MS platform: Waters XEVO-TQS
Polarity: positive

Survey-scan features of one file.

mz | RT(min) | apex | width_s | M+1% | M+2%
848.742 | 9.13 | 1.3e8 | 82 | - | -
848.806 | 9.13 | 1.3e8 | 80 | - | -
848.870 | 9.13 | 1.3e8 | 77 | - | -
848.998 | 9.13 | 1.3e8 | 77 | - | -
849.574 | 9.13 | 1.2e8 | 75 | - | -
577.355 | 9.13 | 1.1e8 | 55 | - | -
575.371 | 9.13 | 1.1e8 | 73 | - | -
577.483 | 9.13 | 1.1e8 | 55 | - | -
577.419 | 9.13 | 1.0e8 | 55 | - | -
577.547 | 9.13 | 1.0e8 | 55 | - | -
575.307 | 9.13 | 1.0e8 | 71 | - | -
577.291 | 9.13 | 1.0e8 | 65 | - | -
577.227 | 9.13 | 9.9e7 | 67 | - | -
575.627 | 9.13 | 9.6e7 | 71 | - | -
577.612 | 9.13 | 9.6e7 | 57 | - | -
575.563 | 9.13 | 9.5e7 | 71 | - | -
575.179 | 9.13 | 9.4e7 | 71 | - | -
146.622 | 9.16 | 1.3e8 | 82 | - | -
146.686 | 9.16 | 1.3e8 | 82 | - | -
146.750 | 9.16 | 1.3e8 | 82 | - | -
815.899 | 9.16 | 1.3e8 | 45 | - | -
815.835 | 9.16 | 1.3e8 | 47 | - | -
815.195 | 9.16 | 1.3e8 | 51 | - | -
787.538 | 9.16 | 1.3e8 | 45 | - | -
787.474 | 9.16 | 1.3e8 | 45 | - | -
787.346 | 9.16 | 1.3e8 | 47 | - | -
787.410 | 9.16 | 1.3e8 | 43 | - | -
787.666 | 9.16 | 1.3e8 | 47 | - | -
787.602 | 9.16 | 1.3e8 | 43 | - | -
144.445 | 9.16 | 1.3e8 | 84 | - | -
815.131 | 9.16 | 1.3e8 | 45 | - | -
787.731 | 9.16 | 1.3e8 | 47 | - | -
361.907 | 9.16 | 1.1e8 | 100 | - | -
575.499 | 9.16 | 1.1e8 | 73 | - | -
575.691 | 9.16 | 9.3e7 | 73 | - | -
147.262 | 9.19 | 1.3e8 | 82 | - | -
360.370 | 9.19 | 1.3e8 | 167 | - | -
359.730 | 9.19 | 1.3e8 | 165 | - | -
146.558 | 9.19 | 1.3e8 | 80 | - | -
146.494 | 9.19 | 1.2e8 | 71 | - | -
147.326 | 9.23 | 1.3e8 | 61 | - | -
146.430 | 9.23 | 9.8e7 | 69 | - | -
816.027 | 9.26 | 1.3e8 | 43 | - | -
815.963 | 9.26 | 1.3e8 | 47 | - | -
788.499 | 9.26 | 1.3e8 | 86 | - | -
788.307 | 9.26 | 1.3e8 | 88 | - | -
788.243 | 9.26 | 1.3e8 | 86 | - | -
788.371 | 9.26 | 1.3e8 | 86 | - | -
788.179 | 9.26 | 1.3e8 | 86 | - | -
787.282 | 9.26 | 1.3e8 | 49 | - | -
788.115 | 9.26 | 1.3e8 | 86 | - | -
787.218 | 9.26 | 1.3e8 | 45 | - | -
787.795 | 9.26 | 1.3e8 | 49 | - | -
787.923 | 9.26 | 1.3e8 | 51 | - | -
787.858 | 9.26 | 1.3e8 | 49 | - | -
788.051 | 9.26 | 1.2e8 | 84 | - | -
787.987 | 9.26 | 1.2e8 | 61 | - | -
787.154 | 9.26 | 1.2e8 | 45 | - | -
815.067 | 9.26 | 1.0e8 | 45 | - | -
787.090 | 9.26 | 8.5e7 | 51 | - | -
